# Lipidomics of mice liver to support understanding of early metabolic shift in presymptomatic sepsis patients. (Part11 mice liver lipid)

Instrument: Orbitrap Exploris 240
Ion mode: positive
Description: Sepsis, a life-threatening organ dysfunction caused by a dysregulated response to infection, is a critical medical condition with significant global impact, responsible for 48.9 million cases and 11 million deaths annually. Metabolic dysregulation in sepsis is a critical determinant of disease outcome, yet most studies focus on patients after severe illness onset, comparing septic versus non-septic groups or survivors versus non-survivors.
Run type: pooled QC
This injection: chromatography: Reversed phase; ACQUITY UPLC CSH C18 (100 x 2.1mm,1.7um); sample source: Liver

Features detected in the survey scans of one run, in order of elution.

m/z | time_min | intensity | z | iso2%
914.528 | 7.69 | 1.2e6 | - | -
768.552 | 7.69 | 6.7e5 | - | -
865.531 | 7.69 | 6.6e5 | - | -
784.187 | 7.69 | 6.5e5 | - | -
1208.844 | 7.69 | 4.6e5 | - | -
844.525 | 7.69 | 4.0e5 | - | -
1196.336 | 7.70 | 6.1e5 | - | -
557.457 | 7.70 | 3.2e5 | - | -
794.061 | 7.71 | 7.1e5 | - | -
1001.269 | 7.71 | 5.1e5 | - | -
830.571 | 7.72 | 7.8e5 | - | -
1208.341 | 7.72 | 4.1e5 | - | -
482.405 | 7.72 | 3.3e5 | - | -
717.588 | 7.73 | 5.3e5 | - | -
866.527 | 7.73 | 3.9e5 | - | -
820.533 | 7.73 | 3.0e5 | - | -
788.544 | 7.75 | 6.8e5 | - | -
1000.271 | 7.75 | 6.2e5 | - | -
864.526 | 7.75 | 5.4e5 | - | -
733.559 | 7.75 | 3.4e5 | - | -
688.215 | 7.76 | 1.2e6 | 1 | 31
874.557 | 7.77 | 8.0e5 | 1 | -
940.544 | 7.77 | 6.5e5 | 1 | -
783.070 | 7.77 | 4.5e5 | - | -
1075.288 | 7.77 | 4.5e5 | 1 | -
714.250 | 7.77 | 4.4e5 | - | -
721.162 | 7.77 | 3.6e5 | - | -
878.281 | 7.77 | 3.6e5 | - | -
728.266 | 7.78 | 4.1e6 | 1 | 55
686.219 | 7.78 | 2.6e6 | - | -
224.128 | 7.78 | 9.3e5 | - | -
807.067 | 7.78 | 8.7e5 | - | -
742.280 | 7.78 | 8.6e5 | - | -
986.221 | 7.78 | 6.0e5 | - | -
789.545 | 7.78 | 4.1e5 | - | -
868.539 | 7.79 | 1.2e6 | - | -
743.280 | 7.79 | 8.3e5 | - | -
912.199 | 7.79 | 8.0e5 | - | -
830.565 | 7.79 | 7.4e5 | 1 | -
837.201 | 7.79 | 5.3e5 | - | -
1002.264 | 7.79 | 5.2e5 | - | -
825.547 | 7.79 | 5.1e5 | - | -
389.397 | 7.79 | 4.4e5 | - | -
1074.283 | 7.79 | 4.0e5 | - | -
842.567 | 7.80 | 8.5e5 | 1 | -
300.145 | 7.80 | 5.6e5 | - | -
874.161 | 7.80 | 4.5e5 | 1 | -
872.553 | 7.80 | 4.2e5 | - | -
858.544 | 7.80 | 4.1e5 | - | -
842.638 | 7.80 | 3.5e5 | - | -
821.638 | 7.80 | 3.1e5 | - | -
881.261 | 7.81 | 1.6e6 | 1 | 47
593.159 | 7.81 | 1.3e6 | 1 | 35
778.473 | 7.81 | 1.3e6 | 1 | -
816.553 | 7.81 | 1.2e6 | 1 | -
795.573 | 7.81 | 7.3e5 | 2 | -
716.247 | 7.81 | 4.2e5 | - | -
707.225 | 7.81 | 2.9e5 | - | -
818.193 | 7.82 | 6.0e5 | 1 | -
817.193 | 7.82 | 5.6e5 | - | -
816.592 | 7.82 | 5.2e5 | - | -
892.543 | 7.82 | 5.0e5 | - | -
760.000 | 7.82 | 4.5e5 | - | -
803.555 | 7.82 | 4.5e5 | - | -
304.300 | 7.82 | 3.0e5 | - | -
1480.038 | 7.83 | 3.2e6 | 1 | 48
908.294 | 7.83 | 1.3e6 | - | -
909.294 | 7.83 | 1.3e6 | 1 | 60
782.029 | 7.83 | 1.0e6 | - | -
895.276 | 7.83 | 8.4e5 | 1 | 46
894.275 | 7.83 | 8.2e5 | - | -
836.197 | 7.83 | 7.6e5 | - | -
824.472 | 7.83 | 7.0e5 | 1 | -
856.584 | 7.83 | 6.6e5 | 1 | -
838.196 | 7.83 | 6.4e5 | - | -
873.161 | 7.83 | 5.8e5 | - | -
869.541 | 7.83 | 5.8e5 | - | -
859.183 | 7.83 | 5.6e5 | - | -
914.195 | 7.83 | 5.5e5 | - | -
988.214 | 7.83 | 5.4e5 | 1 | -
913.197 | 7.83 | 5.4e5 | - | -
857.186 | 7.83 | 4.7e5 | - | -
599.505 | 7.83 | 4.7e5 | - | -
742.572 | 7.83 | 3.1e5 | - | -
942.543 | 7.83 | 3.1e5 | - | -
813.610 | 7.84 | 1.1e6 | 1 | -
411.770 | 7.84 | 5.1e5 | - | -
793.018 | 7.84 | 4.0e5 | - | -
746.570 | 7.84 | 3.9e5 | - | -
756.551 | 7.84 | 3.0e5 | - | -
880.261 | 7.85 | 2.0e6 | - | -
794.568 | 7.85 | 6.4e5 | - | -
1176.827 | 7.85 | 4.1e5 | 2 | -
630.196 | 7.85 | 3.4e5 | - | -
858.184 | 7.87 | 5.8e5 | - | -
720.553 | 7.88 | 2.0e6 | 1 | -
968.541 | 7.88 | 5.9e5 | - | -
846.456 | 7.89 | 6.7e5 | 1 | -
891.545 | 7.89 | 6.7e5 | - | -
846.599 | 7.89 | 5.9e5 | 1 | -
